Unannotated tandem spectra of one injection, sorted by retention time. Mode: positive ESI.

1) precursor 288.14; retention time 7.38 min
271.1499 7
270.0842 66
269.1649 5
260.1171 5
252.1900 100
244.1451 9
242.1244 6
234.1505 8
228.0980 8
168.1920 5

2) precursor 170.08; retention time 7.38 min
152.9995 20
152.0442 100
142.1005 13
140.0359 4
137.9195 11
128.0079 73
126.0893 4
125.0268 5
123.9722 15
114.0149 4
111.0096 14
109.9103 19
98.1341 4

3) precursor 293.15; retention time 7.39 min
293.1461 27
276.0837 14
275.0988 100
274.1810 17
265.0715 5
261.0193 10
249.0851 13
248.1827 6
247.0465 14
246.1516 4
233.0203 5
231.0190 6
147.0438 89

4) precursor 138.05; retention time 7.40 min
121.0541 48
120.0155 100
110.9953 47
109.9184 44
97.0384 26
95.0122 21
68.9769 6
55.9512 8

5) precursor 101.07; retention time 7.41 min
83.9851 14
82.9509 79
73.9779 16
72.8855 14
71.9245 9
58.9514 100
56.0858 16

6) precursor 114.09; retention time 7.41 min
96.8859 14
95.9806 39
87.0259 5
78.8788 25
72.8923 100
69.0575 6
67.9306 4

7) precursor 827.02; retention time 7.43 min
817.3446 6
814.6573 18
810.1307 22
809.1587 49
808.2367 100
804.7303 7
795.0657 16
791.2016 23
783.4000 19
782.7688 8
782.2668 44
774.6381 11
773.0356 13
764.9978 17
764.1523 11
760.9130 9
746.4079 9
737.8019 7
728.0481 7
720.4771 6
703.4039 10
679.3916 13
676.1111 10
656.9864 6
654.3170 13
642.6989 10
636.4796 6
599.2250 6
567.0636 6
549.2380 16
515.9019 7
512.9839 18
508.0700 7
474.2823 7
414.2507 7
374.1529 7

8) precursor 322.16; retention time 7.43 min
312.9841 4
305.0350 13
304.1295 100
294.2428 4
290.1860 5
287.0642 6
286.1092 14
278.1057 13
277.0945 4
276.1013 21
262.0840 8
260.2517 9
258.2042 6

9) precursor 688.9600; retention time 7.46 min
680.1196 5
679.2601 4
676.9432 7
672.1075 30
671.1415 86
670.1670 100
663.0667 5
658.6668 7
657.1694 8
656.0973 6
653.2055 21
652.3139 18
645.4582 14
644.8824 21
643.9722 9
641.1552 6
638.9517 8
634.7460 6
634.0431 7
627.1072 6
620.5302 5
614.6499 4
597.3157 7
590.2457 7
589.3792 10
587.4739 4
580.2461 6
546.3451 4
509.2012 5
507.0784 4
494.2994 5
485.4361 4
455.5223 5
425.2871 9
355.1457 5
332.0741 6

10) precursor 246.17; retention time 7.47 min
229.1055 15
227.9997 100
218.1106 9
214.0397 6
210.1364 6
204.0444 8
202.1765 9
200.9835 5
200.1307 11
187.0212 5
186.1904 5
184.0297 9

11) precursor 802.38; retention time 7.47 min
793.2410 7
787.1187 7
785.0093 20
784.0955 100
770.7421 6
766.9219 9
766.3351 4
758.2934 20
751.2776 8
748.0879 13
740.3223 7
722.2952 7
704.0204 6
693.3502 7
655.3390 5
600.3817 4
566.2897 4
500.2236 4
399.3047 4

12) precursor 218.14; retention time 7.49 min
200.9560 52
200.1025 40
190.0862 8
186.0452 7
183.0130 100
176.0349 9
174.1578 5
172.0876 8
168.0091 15

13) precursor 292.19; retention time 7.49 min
275.0571 27
274.1598 100
264.1037 7
260.1971 5
257.2032 10
256.0424 10
249.0941 5
248.0707 24
247.2021 7
246.1473 16
232.0322 9
230.0840 6
229.0779 7
215.0379 9
193.0189 5
187.1165 5
173.1143 4
133.0044 4

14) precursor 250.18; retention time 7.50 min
233.1108 14
232.1062 100
222.1135 5
215.1089 4
208.1146 5
206.1042 9
204.1092 13
190.1279 7

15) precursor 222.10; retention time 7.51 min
205.1045 8
204.0317 100
203.0650 18
194.0609 8
179.9791 8
179.0454 6
178.0545 4
176.0355 8
161.9991 4
150.0304 16
147.9675 38
144.0088 5
129.9781 22
116.0593 18
107.9825 9
98.0330 9
87.9885 8

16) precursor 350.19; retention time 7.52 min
333.0559 19
332.1798 100
331.2506 7
314.0939 8
306.1888 14
305.0836 6
304.1200 9
290.8979 19
290.0558 5
288.1427 6
285.0797 6

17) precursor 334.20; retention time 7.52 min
317.0376 29
316.1169 100
306.1979 6
302.1393 6
298.1727 7
291.2487 6
290.1401 19
289.1482 7
288.1882 21
274.1999 9
272.1666 5
254.1412 14
236.1278 61
234.0777 6

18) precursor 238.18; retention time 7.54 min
223.1056 7
221.0270 14
220.0892 100
210.0997 6
206.0776 5
196.0471 11
194.1078 8
192.1203 21
179.0448 6
178.0991 7
164.0236 5

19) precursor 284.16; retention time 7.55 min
266.9936 9
266.0820 100
248.0697 12
240.0555 11
238.0593 4
224.0901 8
222.0859 5
170.0157 4

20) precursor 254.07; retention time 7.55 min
237.1128 22
236.1159 100
235.1333 42
226.1228 12
225.2513 5
222.1686 8
218.2596 6
212.0612 5
210.9682 5
209.0678 6
208.2329 11
207.2053 7
196.2211 4
194.1475 11
183.1623 5
179.9834 14
170.0708 9
162.0577 10
148.0338 11
129.9828 7
102.0728 12
87.9734 16

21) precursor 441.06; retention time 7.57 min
424.0799 18
423.1280 100
422.1339 85
409.1379 5
405.9584 6
404.9911 17
404.0912 8
397.1470 14
396.2039 19
395.1092 15
394.1823 8
391.0361 4
386.8732 5
379.1740 8
378.1707 7
377.1310 6
367.0646 5
366.1561 4
361.3600 4

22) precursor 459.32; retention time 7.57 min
450.0054 5
443.1954 6
442.1523 55
441.1121 100
440.2470 7
424.0459 9
423.0556 16
416.0996 12
415.1627 17
414.0960 10
413.0551 22
400.1743 8
398.1922 6
397.0814 9
388.3428 5

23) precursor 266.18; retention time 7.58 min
249.0247 7
248.0405 68
238.1361 6
234.0736 4
230.1163 5
224.1534 4
222.0908 8
220.0957 13
207.1465 5
206.0784 6
178.0956 100

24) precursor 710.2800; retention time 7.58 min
701.2031 13
700.6888 7
693.1991 24
692.1675 100
675.1071 16
674.0708 25
671.5369 10
666.8119 6
666.1947 15
665.5450 6
656.1646 6
649.1750 4
648.3051 24
612.7261 4
588.8903 6
531.3236 4
511.3093 7
504.1061 5
457.2479 5
396.1491 8
301.2774 4

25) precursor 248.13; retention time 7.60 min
248.1290 100
230.9895 7
230.1136 44
229.1042 4
220.0994 4
206.1014 4
205.1840 2
204.0412 6
203.1301 3
202.0701 8
201.1440 2
198.1186 2
189.1278 3
188.1050 4
185.0518 4
176.0908 3
175.1763 2
174.0207 3

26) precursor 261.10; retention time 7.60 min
251.7607 11
244.1605 14
243.0387 100
242.1299 37
233.1066 15
232.0486 5
231.0247 5
218.9874 65
218.1493 10
217.0443 13
216.1385 10
215.0401 15
213.9890 6
202.0357 7
201.0731 7
200.0487 5
189.1852 5
187.0185 6

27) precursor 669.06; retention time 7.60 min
660.4271 4
659.6309 8
652.0084 21
651.1019 100
650.2569 97
637.6646 16
634.2491 7
633.1406 25
632.1500 9
625.2754 19
624.5825 22
623.0109 7
608.3930 5
607.0538 13
605.3358 5
596.2242 5
593.5292 7
587.1750 8
586.4066 4
581.2702 4
554.5308 5
465.1021 5
395.3497 4

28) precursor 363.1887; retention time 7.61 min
354.7313 4
346.1849 34
345.1212 100
344.2473 37
335.2190 5
332.2133 6
331.0369 4
327.1028 12
320.2403 8
319.1916 14
318.2129 13
317.1662 15
316.1718 8
304.1156 5
303.1657 5
302.1395 7
301.1924 7
300.1293 4
289.3245 4
245.2534 4

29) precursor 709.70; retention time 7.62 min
692.2756 58
691.1296 100
674.8314 9
673.5919 7
673.0901 5
666.2910 6
665.1849 30
664.1672 5
648.2409 5
647.4409 10
645.0831 8
637.3227 5
631.3458 5
629.1448 9
622.6693 5
620.2692 6
616.2444 6
610.3222 5
602.8115 6
582.4285 6
496.3187 4
318.2747 4

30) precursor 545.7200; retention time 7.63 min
537.3397 5
536.3819 5
529.0676 10
528.1993 92
527.1371 100
517.1726 4
514.1318 8
513.1628 5
510.9730 7
510.1614 17
509.2030 11
508.5922 4
502.3645 20
501.3007 9
500.1677 6
493.1282 4
486.0741 4
484.3954 10
483.2795 7
473.2934 4
464.4964 5
463.0197 4
457.0592 4
456.1018 4
417.2155 4

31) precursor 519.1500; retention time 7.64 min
509.8929 10
502.0587 37
501.1478 100
500.1929 51
496.2794 5
486.5225 6
483.9710 8
482.9764 10
482.3115 13
476.2209 5
475.1599 18
474.2948 9
473.1591 10
458.3381 8
457.0398 10
456.0963 7
439.3245 6
403.2250 7
266.9694 5

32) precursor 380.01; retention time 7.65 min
362.9986 4
361.9600 100
361.1597 8
336.1823 5
334.1014 11
317.9778 10
289.9353 9
275.9687 6
274.9879 6

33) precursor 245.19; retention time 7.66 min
230.1434 6
228.0275 14
227.0715 69
216.9749 17
213.0368 6
204.2442 5
203.2247 8
201.9738 4
201.0263 9
199.9638 8
199.0998 25
185.9984 5
185.0220 6
146.0004 4
132.0330 16
85.9136 100

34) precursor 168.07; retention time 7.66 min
150.9796 6
149.9911 42
139.9766 7
137.9715 9
126.9456 4
125.9645 100

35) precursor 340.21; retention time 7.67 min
330.9574 4
323.0915 16
322.0638 100
312.0789 6
308.1168 6
304.0751 16
296.1447 13
294.1071 12
282.1851 45
280.1588 7
278.1362 6
276.2496 4
264.1149 36

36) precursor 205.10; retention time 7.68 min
196.1269 7
189.8504 6
188.0408 12
187.0304 100
177.1181 60
176.1374 16
175.0601 9
173.1107 5
169.1410 4
163.1086 31
161.1051 10
160.0450 9
159.0180 84
149.0788 8
147.0967 6
146.0883 7
145.0769 7
135.0357 5

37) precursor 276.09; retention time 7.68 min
267.0693 5
259.1211 13
258.0883 100
257.1922 29
248.0889 7
244.1459 6
241.1613 4
234.1160 6
232.2207 18
230.9937 8
230.1077 30
229.1839 6
218.1891 6
217.0151 5
216.0620 12
214.0802 7
204.1846 7
202.0255 6
189.9811 5
176.1437 5
173.1084 4
147.0735 4
129.9663 6

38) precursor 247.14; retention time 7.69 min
230.1547 22
229.0818 100
228.2315 5
219.1235 28
205.1086 4
203.1347 23
202.1112 5
201.0948 15
188.1318 19
186.9367 6

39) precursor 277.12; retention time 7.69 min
260.0412 8
259.1356 100
258.1470 13
249.1304 6
247.2912 11
245.1290 4
235.1982 9
233.1058 10
232.0674 5
231.0859 34
217.0449 6
188.0422 78

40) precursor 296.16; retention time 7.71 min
279.0585 12
278.0588 91
277.1641 15
260.1585 8
250.1652 11
236.1467 16
204.1333 5
171.9563 4
162.0331 100

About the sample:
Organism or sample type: Spheciospongia vesparium
Acquired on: 7T LTQ FT Ultra, Thermo Fisher Scientific
Sample: method: reverse phase LC, positive ESI, FT-ICR; setting: near-shore hard bottom reef; treatment: exhalent seawater; material: seawater dissolved organic matter extract
Project: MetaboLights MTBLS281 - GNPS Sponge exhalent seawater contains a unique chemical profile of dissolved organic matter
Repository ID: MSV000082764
